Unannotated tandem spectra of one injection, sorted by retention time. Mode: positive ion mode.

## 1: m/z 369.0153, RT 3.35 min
117.0531, 48
119.0707, 41
120.0769, 46
124.0247, 41
129.1028, 49
140.0817, 43
147.1136, 46
157.0030, 49
170.9399, 56
172.9954, 54
190.0347, 43
243.9436, 52
247.9356, 52
250.1543, 44
297.9927, 94
312.7739, 76
318.9239, 71
332.2443, 60
348.9978, 57
355.9496, 90
358.0132, 100
360.0016, 76

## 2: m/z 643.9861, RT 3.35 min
120.0890, 27
203.1003, 29
227.9850, 27
247.9318, 27
254.1492, 31
310.9857, 30
346.1281, 29
395.1087, 29
411.0524, 28
517.9937, 33
596.9677, 30
602.0178, 45
603.0351, 49
623.9469, 33
624.0252, 32
632.0060, 33
632.0707, 29
637.3554, 33
640.9432, 54
640.9990, 100
641.4915, 89
642.0043, 38

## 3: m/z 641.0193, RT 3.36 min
145.0620, 19
184.1267, 20
219.0879, 20
254.9812, 23
262.9820, 24
301.1598, 25
307.9371, 22
311.2287, 23
335.1372, 17
337.1013, 17
396.1211, 16
500.9044, 19
533.3994, 18
560.8501, 24
561.9909, 18
564.0021, 20
582.7159, 17
601.9094, 16
602.0249, 100
603.0327, 21
637.7683, 18
641.0114, 69

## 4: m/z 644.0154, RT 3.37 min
88.9778, 6
166.0883, 7
183.1164, 6
187.0692, 6
346.2267, 6
349.1553, 6
358.3256, 5
389.2391, 6
401.3737, 8
473.4348, 8
590.4833, 8
601.9631, 6
602.0195, 16
602.0580, 6
603.0288, 9
617.9686, 6
626.5602, 8
639.5963, 10
640.9999, 18
641.5112, 10
642.4462, 5
644.0107, 100

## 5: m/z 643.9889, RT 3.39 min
203.1166, 18
248.1715, 21
252.9277, 18
271.9331, 20
274.9352, 20
306.8588, 20
311.3727, 21
323.0704, 18
331.9610, 21
393.1340, 22
407.0684, 23
436.9098, 19
450.9336, 19
512.5995, 20
534.9730, 22
585.2875, 21
591.9163, 27
602.0219, 55
640.9501, 20
640.9999, 100
641.2203, 19
642.0143, 26

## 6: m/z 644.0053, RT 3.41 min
141.1022, 3
169.0211, 3
186.1244, 3
265.2866, 4
289.9492, 4
301.8913, 3
309.7014, 4
406.0063, 3
406.1243, 3
540.0053, 3
562.0040, 3
578.2480, 3
582.0298, 4
602.0112, 5
609.2123, 5
614.4592, 3
635.4983, 4
641.0053, 21
641.5102, 13
641.5573, 3
642.1353, 4
644.0098, 100

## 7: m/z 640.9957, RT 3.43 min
86.0943, 33
110.0635, 38
177.0892, 36
186.0884, 32
251.9215, 37
265.1338, 37
290.9220, 60
308.9532, 45
341.2105, 33
395.1988, 37
404.8970, 30
409.8755, 40
455.9513, 33
463.3752, 33
475.0072, 40
476.9889, 39
511.9812, 33
518.0287, 38
518.3707, 39
563.9249, 32
602.0270, 100
602.9084, 36

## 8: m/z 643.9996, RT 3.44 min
86.0970, 2
211.0626, 2
328.9527, 2
338.0541, 2
439.9595, 2
443.4924, 2
468.0320, 2
550.2466, 2
556.0685, 3
557.2402, 2
562.0048, 4
567.4391, 2
582.0161, 3
591.9857, 2
602.0299, 6
609.5977, 2
622.3478, 2
641.0078, 20
641.2200, 3
641.4755, 3
641.5119, 6
644.0087, 100

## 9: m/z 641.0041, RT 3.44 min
87.1021, 34
115.0404, 38
154.8857, 35
173.1028, 45
205.9890, 40
226.9440, 38
305.9098, 45
306.0224, 45
313.2105, 40
371.9721, 40
416.7988, 49
475.4223, 39
506.0054, 43
521.9639, 35
534.8414, 46
540.0170, 36
542.4221, 50
553.0463, 35
602.0294, 51
611.2924, 35
626.4238, 35
640.9989, 100

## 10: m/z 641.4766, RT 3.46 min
84.0827, 42
86.1032, 46
186.0435, 55
191.2461, 55
201.1003, 45
203.1037, 45
274.1577, 59
342.1177, 39
346.2040, 54
349.1331, 39
457.8857, 41
458.2857, 52
473.3088, 44
501.9938, 54
544.2493, 82
595.0052, 49
602.0168, 100
603.0248, 59
622.0351, 41
631.9854, 41
632.1448, 46
638.0163, 45

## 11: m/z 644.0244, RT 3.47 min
129.1026, 33
171.1096, 24
173.0826, 25
187.1479, 23
212.1993, 27
237.1004, 24
365.0365, 25
373.9756, 24
409.0629, 30
436.4622, 31
448.8704, 25
459.7719, 24
492.0504, 24
506.5326, 24
583.0065, 25
590.6167, 31
597.0289, 25
602.0243, 60
622.0214, 28
630.1782, 31
641.0059, 100
641.5160, 49

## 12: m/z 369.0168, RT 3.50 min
102.0555, 42
110.0644, 53
128.0698, 42
129.1010, 56
132.1026, 42
202.0201, 44
203.1835, 42
210.1479, 41
212.9201, 81
227.8724, 44
243.9329, 51
247.9301, 67
258.1433, 40
275.0802, 45
297.9974, 51
312.9354, 47
325.1042, 47
331.2113, 42
348.9978, 51
355.8583, 42
358.0112, 71
360.0053, 100

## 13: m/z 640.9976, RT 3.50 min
102.0553, 39
120.0801, 46
140.1055, 40
180.0533, 40
208.9705, 54
227.1091, 50
254.9262, 75
284.3141, 36
284.9935, 39
326.0470, 38
350.8220, 39
373.9672, 38
580.7737, 43
600.4299, 44
602.0250, 100
617.9678, 82
619.0516, 44
620.9838, 46
630.9977, 42
635.5710, 47
637.9603, 44
638.6055, 43

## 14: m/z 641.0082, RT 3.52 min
179.0039, 26
203.1047, 44
288.8925, 27
316.0734, 27
332.9584, 31
337.9952, 27
341.1794, 41
437.2008, 43
464.1039, 51
499.9856, 27
533.9785, 32
540.0305, 27
554.4919, 39
559.1496, 28
562.0170, 34
565.8329, 27
570.2525, 26
601.9908, 47
602.0263, 100
634.6866, 38
637.4232, 50
639.3299, 27

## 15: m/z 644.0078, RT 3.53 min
169.0743, 2
265.1361, 3
265.9517, 2
303.8337, 2
384.7747, 2
394.0314, 2
460.8752, 2
494.6645, 2
505.0631, 2
517.8898, 2
517.9997, 3
536.6235, 2
541.2812, 3
572.1345, 2
587.0470, 2
602.0215, 7
628.5335, 3
637.3629, 2
641.0013, 17
641.2092, 2
641.5016, 5
644.0084, 100

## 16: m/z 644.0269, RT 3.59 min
129.1049, 17
152.0265, 13
181.9498, 12
239.1944, 14
297.1100, 15
323.9445, 13
331.9573, 18
379.1447, 14
393.9692, 15
407.0694, 15
457.7105, 11
465.0436, 13
521.9984, 14
539.9850, 12
601.5673, 13
602.0280, 55
622.0211, 17
636.7006, 14
640.8251, 14
641.0035, 100
641.5269, 13
642.0238, 14

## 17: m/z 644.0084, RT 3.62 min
132.0865, 2
195.1359, 2
248.9162, 2
250.9996, 3
286.8786, 2
341.8824, 3
343.2014, 3
372.9716, 3
400.7473, 3
509.9284, 4
534.2766, 3
544.3137, 2
564.9961, 3
582.0245, 2
602.0281, 10
602.9883, 3
637.7360, 3
641.0021, 11
641.5050, 6
642.0120, 3
642.3530, 3
644.0115, 100

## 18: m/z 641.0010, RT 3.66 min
110.0716, 21
129.1005, 34
159.0828, 25
216.0880, 19
217.0694, 21
227.9249, 21
274.1118, 19
292.9143, 21
345.2048, 21
393.9958, 27
397.9411, 23
398.2776, 22
518.0109, 20
542.0067, 33
562.0056, 24
602.0234, 99
603.0326, 31
608.4916, 21
637.1516, 27
637.3577, 25
639.0004, 21
640.9915, 100

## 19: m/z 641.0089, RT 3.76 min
131.0088, 34
141.1021, 35
198.1331, 33
210.0513, 53
301.1402, 42
313.9546, 49
316.0231, 37
329.1036, 35
337.1001, 57
337.1888, 35
417.4541, 34
427.9257, 42
451.3275, 37
477.9984, 34
520.2296, 33
547.2794, 35
581.9966, 42
602.0240, 61
603.0264, 41
617.8047, 41
637.1285, 39
641.0010, 100

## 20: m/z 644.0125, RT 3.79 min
101.0739, 3
167.0919, 3
197.1349, 4
238.9427, 4
254.0772, 3
279.1223, 4
333.9491, 3
381.0080, 3
473.5236, 3
474.0690, 3
503.9460, 4
548.9011, 4
569.2298, 3
572.2729, 3
580.7786, 3
602.0541, 4
603.0231, 9
620.0297, 4
622.0224, 5
641.0094, 12
641.4979, 7
644.0084, 100

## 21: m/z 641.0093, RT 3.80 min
82.0417, 36
231.1465, 31
262.7648, 41
327.1523, 44
328.3763, 34
337.9203, 35
351.9633, 65
373.1782, 31
387.1614, 33
402.8204, 34
413.9832, 41
453.8123, 33
459.0423, 38
480.1204, 36
501.9479, 36
518.0002, 40
529.4560, 31
585.1793, 35
602.0173, 41
622.0242, 44
632.7915, 34
641.0026, 100

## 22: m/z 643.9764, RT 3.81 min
191.9586, 22
195.0419, 19
199.1112, 20
222.9700, 16
258.0742, 16
337.1109, 18
338.8274, 20
386.1746, 23
467.7260, 16
523.4074, 19
549.1665, 18
562.0107, 28
588.3430, 18
597.9527, 18
602.0349, 38
615.4922, 16
631.4910, 35
640.9348, 23
640.9976, 100
641.0576, 16
641.5007, 31
641.8387, 19

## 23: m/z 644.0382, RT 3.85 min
255.1272, 22
269.0177, 25
326.9506, 34
342.2396, 22
359.2725, 22
393.9433, 22
424.8615, 23
468.5097, 28
484.8567, 22
498.2975, 25
582.0106, 22
600.9252, 22
601.9270, 22
602.0239, 60
605.4835, 22
620.9499, 22
622.3000, 26
641.0026, 100
641.0925, 25
641.5317, 27
642.0375, 39
642.1253, 22

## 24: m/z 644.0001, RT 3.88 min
173.0755, 21
212.8767, 25
233.1474, 35
305.0114, 21
307.1317, 28
339.0198, 25
380.2088, 26
401.6609, 22
450.8965, 27
454.9424, 24
480.2528, 22
524.9716, 24
555.0402, 26
596.6058, 24
597.7009, 23
602.0209, 31
628.2654, 24
631.8660, 27
640.9384, 30
641.0112, 100
641.2974, 22
641.4983, 36

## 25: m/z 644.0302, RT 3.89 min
86.0962, 21
90.0259, 20
136.0615, 19
184.1494, 18
269.9479, 19
373.1604, 20
406.7159, 18
426.9421, 19
429.1285, 24
501.0022, 22
540.0040, 26
572.9654, 19
574.9848, 20
598.8273, 24
601.9612, 22
602.0125, 36
603.0250, 22
622.0362, 30
627.7971, 21
641.0100, 100
641.5139, 61
641.9885, 20

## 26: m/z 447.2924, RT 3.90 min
85.0855, 7
86.0974, 14
115.0592, 13
131.0011, 8
169.0290, 7
220.0022, 7
243.9362, 7
245.0863, 7
273.0277, 7
294.9159, 7
327.1790, 7
331.1895, 7
356.9578, 7
358.9681, 7
362.0160, 7
405.2052, 7
424.9796, 10
425.4906, 8
428.9757, 7
443.0378, 7
445.0406, 7
447.2962, 100

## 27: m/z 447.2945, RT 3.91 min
86.1027, 9
99.0434, 6
120.0818, 6
149.0237, 5
205.0226, 7
224.1519, 6
230.0840, 6
253.0918, 6
262.0685, 5
275.1222, 6
288.1771, 5
297.1122, 7
334.8731, 6
336.0929, 7
337.2035, 12
357.9019, 7
375.0538, 9
387.8228, 7
403.1705, 5
407.0547, 7
445.2381, 13
447.2920, 100

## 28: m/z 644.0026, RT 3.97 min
86.0981, 7
129.1042, 3
181.1000, 4
239.9087, 3
266.9331, 4
276.9956, 3
289.9450, 4
307.0083, 3
314.9554, 4
320.0080, 6
372.9219, 4
387.7071, 5
397.0156, 4
411.9490, 4
538.5277, 4
597.5031, 4
602.0232, 18
602.9244, 4
603.0381, 5
623.5700, 5
641.0091, 10
644.0078, 100

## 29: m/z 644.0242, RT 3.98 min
199.1046, 21
203.9958, 27
211.0743, 21
321.9603, 23
328.7098, 27
334.9439, 23
337.2128, 29
393.1714, 26
398.3432, 22
428.0967, 26
449.8767, 27
488.2524, 24
526.2197, 22
553.3779, 20
601.9797, 20
602.0261, 52
604.0636, 21
610.4713, 22
611.1272, 42
625.7114, 23
640.9948, 100
641.5076, 23

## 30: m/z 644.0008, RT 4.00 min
104.1088, 52
220.9908, 46
233.1072, 43
248.1434, 48
307.9776, 44
309.0519, 44
311.0493, 74
343.6878, 61
361.2273, 49
370.0000, 49
413.2495, 59
414.0071, 44
487.9656, 49
497.9778, 46
518.0002, 49
556.3124, 56
602.0225, 52
608.8652, 52
641.0118, 100
641.5013, 100
641.9669, 48
642.2625, 57

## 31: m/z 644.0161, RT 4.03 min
143.1242, 4
191.0141, 3
201.1213, 3
242.8772, 3
268.9742, 4
514.4967, 3
519.9355, 3
580.0421, 3
585.0870, 4
590.9774, 4
599.4500, 4
599.9611, 3
602.0276, 14
603.0238, 4
637.8511, 4
637.9751, 3
639.5431, 4
640.8444, 4
640.9987, 30
641.5026, 5
641.6748, 4
644.0096, 100

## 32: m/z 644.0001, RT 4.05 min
115.0945, 28
172.0730, 21
203.0645, 19
263.0126, 23
273.9508, 23
279.9735, 30
420.7552, 19
467.0921, 19
494.4999, 26
525.4567, 23
533.4952, 23
557.3110, 19
559.1104, 28
559.7120, 27
582.2728, 24
599.4507, 25
602.0227, 46
622.0335, 31
629.5934, 19
640.6331, 23
641.0004, 100
641.5072, 56

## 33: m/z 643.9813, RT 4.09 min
130.0645, 20
130.1552, 24
169.0894, 20
194.0221, 22
197.1026, 19
227.2902, 18
230.0651, 25
355.1622, 19
393.9682, 20
435.9861, 24
436.9405, 20
454.8795, 22
458.0046, 22
552.4219, 18
574.4396, 21
588.9697, 22
602.0176, 69
618.9771, 18
622.0211, 30
640.3399, 24
641.0036, 100
641.4963, 27

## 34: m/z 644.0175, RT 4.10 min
149.0581, 6
166.0908, 6
194.0941, 9
203.0628, 6
241.9712, 6
250.0626, 6
272.9333, 6
335.1992, 7
400.0010, 7
411.3202, 6
427.9177, 6
466.1384, 7
485.0504, 6
512.0350, 6
590.3448, 6
594.2864, 8
602.0236, 12
603.3226, 6
622.0308, 12
641.0003, 21
641.5335, 10
644.0101, 100

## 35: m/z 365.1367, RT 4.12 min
110.0678, 9
115.9332, 8
136.9297, 7
167.0114, 6
195.0280, 6
208.0588, 10
216.9937, 8
223.0022, 9
225.1573, 8
227.0079, 7
242.9509, 7
263.0805, 9
289.0418, 11
293.1929, 9
319.1943, 10
332.9164, 10
338.2065, 8
339.1642, 7
339.2181, 11
341.1798, 7
363.1788, 7
365.1359, 100

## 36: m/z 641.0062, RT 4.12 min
111.0767, 14
168.0037, 21
196.1055, 16
214.0215, 14
215.1400, 14
259.0906, 18
285.9449, 15
301.9241, 15
323.1812, 15
389.0424, 13
411.2386, 14
475.4340, 13
495.9765, 13
518.4698, 13
542.5037, 14
546.9332, 14
547.6987, 15
582.0071, 13
602.0316, 47
625.5111, 14
638.6566, 18
641.0014, 100

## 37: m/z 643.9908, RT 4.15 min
139.0835, 17
201.1047, 17
228.9842, 22
229.0891, 18
235.1131, 20
251.0257, 16
262.3137, 19
337.1976, 20
401.1341, 20
418.8528, 20
535.5648, 19
554.9943, 20
558.2966, 17
580.0625, 20
587.5378, 23
593.2758, 23
612.2589, 20
622.0122, 18
640.7365, 22
641.0073, 100
641.5125, 56
641.6026, 27

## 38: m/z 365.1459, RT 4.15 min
81.0694, 67
89.0604, 52
159.1158, 71
170.9681, 62
257.0800, 48
258.9303, 52
261.0621, 55
263.0819, 45
269.1541, 60
295.1510, 69
306.0177, 57
311.8569, 71
313.1995, 83
313.9012, 55
314.0947, 62
329.0408, 57
329.2068, 52
333.9913, 100
335.1855, 48
342.1598, 48
349.1494, 57
359.2360, 62

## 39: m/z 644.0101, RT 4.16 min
74.9679, 3
121.1025, 8
245.0101, 4
265.1728, 4
290.7891, 5
291.0376, 5
297.1508, 4
363.9993, 5
418.2240, 4
435.8813, 4
496.2810, 4
501.3914, 4
528.1331, 5
529.2530, 5
574.2543, 4
602.0240, 9
609.2634, 4
614.1937, 4
640.9464, 4
641.0062, 14
641.5457, 4
644.0145, 100

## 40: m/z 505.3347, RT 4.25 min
86.0957, 4
131.0844, 3
136.0804, 3
172.8987, 2
183.1166, 2
234.9807, 2
309.8883, 3
313.2156, 2
320.9125, 2
332.8319, 2
361.1575, 2
361.2738, 12
362.2816, 5
363.2934, 4
392.1891, 2
422.4928, 2
425.9201, 2
438.3032, 3
457.4981, 4
457.9826, 2
462.9003, 2
505.3348, 100

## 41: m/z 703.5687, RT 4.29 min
173.1275, 5
184.0731, 100
329.2041, 5
338.0106, 4
366.7760, 4
419.9183, 4
428.2224, 4
456.1733, 4
487.7253, 4
565.4061, 4
571.2941, 7
594.2098, 4
602.0179, 4
633.1719, 7
643.9215, 5
644.0145, 45
646.0303, 5
650.3301, 5
695.5707, 5
700.0253, 4
700.8762, 5
701.3914, 4

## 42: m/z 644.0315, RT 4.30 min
118.0829, 30
200.1336, 26
257.0933, 29
258.0388, 24
258.1359, 25
309.2021, 31
351.0208, 25
386.9292, 31
436.0439, 24
453.0146, 25
505.3893, 29
514.4852, 24
518.0043, 41
562.9852, 26
582.0206, 35
585.4764, 31
597.9762, 23
602.0262, 48
621.5656, 30
636.9631, 32
641.0000, 100
641.2661, 35

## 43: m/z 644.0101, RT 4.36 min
87.1009, 6
112.9898, 4
120.0788, 4
129.1025, 7
157.8947, 4
176.9247, 4
321.2130, 4
367.2575, 4
391.9346, 5
415.9915, 6
467.0320, 4
476.9375, 5
540.0412, 6
574.2086, 5
586.9535, 8
600.1259, 4
602.0212, 8
610.3374, 6
628.3777, 8
636.7833, 5
641.0002, 13
644.0129, 100

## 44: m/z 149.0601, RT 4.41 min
105.0365, 19
149.0599, 100

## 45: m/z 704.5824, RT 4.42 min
86.0956, 4
125.0000, 6
184.0211, 5
184.0337, 6
184.0730, 100
185.0749, 13
270.9172, 4
305.1581, 5
358.0446, 4
373.0687, 4
387.6761, 4
435.2110, 4
496.4359, 4
572.9547, 5
586.3748, 5
588.0330, 4
589.1988, 4
598.9889, 4
644.0095, 13
649.5890, 4
675.0100, 7
701.3907, 4

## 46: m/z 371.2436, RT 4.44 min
119.0554, 30
136.9894, 21
173.0887, 23
183.9586, 27
196.9233, 27
226.9961, 22
257.2140, 21
269.9374, 32
311.9528, 26
328.7375, 29
328.9788, 26
338.6687, 33
339.8921, 36
348.0037, 31
348.3743, 31
348.9951, 47
351.1672, 24
357.8712, 22
358.0173, 56
360.0034, 64
369.3495, 31
371.2430, 100

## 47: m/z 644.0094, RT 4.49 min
156.0789, 3
232.0894, 3
254.9232, 3
286.9858, 3
367.0399, 3
418.9778, 3
419.1549, 3
475.1264, 3
518.1360, 3
583.1507, 3
583.9089, 3
595.8169, 3
601.8961, 3
601.9463, 3
602.0322, 5
608.9957, 3
617.9718, 4
636.7137, 3
638.2989, 3
640.9428, 3
641.0073, 11
644.0128, 100

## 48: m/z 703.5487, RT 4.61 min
86.0968, 7
120.0825, 3
151.0111, 5
157.1377, 2
184.0361, 3
184.0743, 100
185.0746, 7
233.1091, 2
284.9532, 2
319.0191, 2
323.0213, 2
337.2734, 3
343.2063, 2
521.0848, 2
541.9383, 2
567.1423, 2
622.0418, 3
623.3246, 2
643.9512, 4
644.0117, 22
645.0117, 3
664.0876, 2

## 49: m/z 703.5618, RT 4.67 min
125.0010, 3
128.0780, 3
157.1350, 2
173.0366, 3
184.0728, 100
185.0779, 8
218.0061, 3
263.0683, 3
265.0515, 2
331.9727, 2
352.9479, 2
380.2061, 2
431.3381, 2
462.9897, 3
546.5012, 3
606.1787, 2
622.0316, 2
622.4501, 2
644.0120, 13
645.0074, 5
654.9789, 3
700.4063, 2

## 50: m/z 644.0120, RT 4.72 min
159.0225, 6
186.0909, 6
200.1404, 7
220.0452, 6
240.1000, 11
260.1696, 6
363.1375, 6
397.0580, 6
426.2390, 7
433.3635, 7
440.2254, 10
514.0491, 7
582.0182, 7
595.6050, 6
595.7396, 6
602.0350, 9
603.0853, 6
607.2994, 6
623.0090, 7
641.9865, 6
642.3744, 8
644.0060, 100

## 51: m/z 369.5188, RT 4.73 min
83.0845, 40
95.0752, 45
113.0627, 40
130.0825, 38
177.9970, 45
224.9287, 44
232.1127, 45
236.8578, 47
241.9428, 41
243.9409, 38
247.9358, 82
250.9355, 50
252.9289, 50
276.9555, 44
306.9874, 35
307.6682, 41
313.9391, 46
327.9589, 73
333.2235, 42
349.0037, 100
357.9576, 42
358.0148, 50

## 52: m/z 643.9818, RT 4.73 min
120.0793, 41
125.9951, 23
140.9619, 25
149.0126, 29
167.9304, 27
208.9720, 27
234.1694, 32
244.1297, 29
277.1124, 23
355.6617, 24
358.1190, 26
385.9129, 28
402.0747, 25
529.5084, 24
553.9400, 36
560.0010, 24
596.4697, 25
602.0261, 30
602.9462, 28
640.1533, 28
641.0067, 100
641.5200, 30

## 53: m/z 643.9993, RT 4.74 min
173.0883, 28
203.9606, 34
206.0569, 28
212.1084, 29
250.8592, 28
287.0012, 58
331.9516, 30
343.0154, 32
419.1090, 35
438.2386, 31
445.0045, 37
454.0375, 30
506.9764, 31
521.9785, 28
522.9583, 28
565.9167, 30
578.3613, 28
580.9485, 29
598.6624, 30
604.0396, 30
640.9959, 100
641.3212, 31

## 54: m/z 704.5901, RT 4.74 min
86.0976, 4
124.9980, 3
152.8506, 3
155.0439, 3
167.0261, 2
184.0736, 100
185.0750, 5
186.0777, 5
194.0915, 2
213.1577, 3
217.1169, 3
238.9780, 2
243.0944, 2
309.1639, 3
380.2676, 3
400.2348, 2
568.2524, 4
572.9289, 3
644.0162, 10
662.0893, 3
701.3758, 3
702.9958, 2

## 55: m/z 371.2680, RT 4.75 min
126.0987, 37
129.0523, 39
138.9880, 43
149.9508, 37
160.0103, 41
169.9653, 35
215.0265, 71
226.9196, 42
243.9431, 59
247.9305, 76
290.9339, 37
291.9462, 43
298.6965, 39
335.1398, 52
341.2356, 34
349.0064, 100
349.2032, 44
360.0000, 41
360.2127, 34
369.1833, 34
369.3546, 59
371.2634, 92

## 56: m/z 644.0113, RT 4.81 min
83.0230, 8
104.0514, 8
203.1042, 9
254.9433, 12
255.0264, 7
274.1275, 7
321.1961, 7
440.6661, 10
444.2624, 9
510.2072, 8
524.0488, 8
538.1142, 8
565.0038, 7
595.0085, 7
603.0190, 11
617.9158, 9
620.1363, 9
622.0426, 9
637.9821, 10
641.0010, 17
641.5832, 10
644.0162, 100

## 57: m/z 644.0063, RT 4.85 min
118.0877, 8
161.1352, 7
177.1041, 7
195.0388, 8
213.1258, 7
221.0606, 7
331.2068, 8
374.2228, 7
401.8725, 6
428.8423, 6
457.4885, 9
465.7444, 6
536.0446, 6
541.9633, 7
561.2977, 6
595.6019, 7
602.9266, 6
607.4346, 6
608.2892, 7
631.5929, 9
639.3666, 9
644.0096, 100

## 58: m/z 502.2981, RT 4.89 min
86.0984, 4
119.0899, 4
121.1002, 6
129.0704, 6
159.0050, 4
164.0130, 4
172.1223, 4
175.1156, 5
203.1758, 6
223.8895, 4
287.2354, 4
330.2805, 6
361.2732, 100
362.2814, 23
363.2893, 11
392.9956, 4
407.8142, 4
422.0135, 4
438.9769, 5
479.5583, 4
497.2759, 5
500.5347, 4

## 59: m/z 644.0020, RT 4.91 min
98.9853, 7
120.0838, 8
129.1007, 10
167.0824, 6
197.0184, 6
198.9400, 6
266.1623, 7
293.0609, 6
339.2186, 6
352.8309, 7
364.0347, 6
402.1537, 8
440.7446, 6
572.8556, 6
574.6718, 6
577.6970, 6
595.0015, 6
602.0128, 11
629.0603, 8
641.0009, 24
642.2234, 8
644.0107, 100

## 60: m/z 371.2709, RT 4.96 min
86.0970, 67
226.9347, 62
237.1094, 53
243.2902, 51
247.8668, 51
248.9173, 49
251.1584, 55
251.9301, 58
252.9300, 73
258.0281, 58
259.2831, 49
276.9845, 60
286.8915, 93
307.0042, 76
307.9952, 51
309.9931, 65
311.1178, 100
320.8474, 84
339.6855, 62
341.1900, 58
348.9908, 75
371.2759, 64

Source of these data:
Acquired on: impact
Sample: method: C18 reverse phase, ESI positive, Maxis Impact HD; run type: blank
Study: Malawi Legume Study
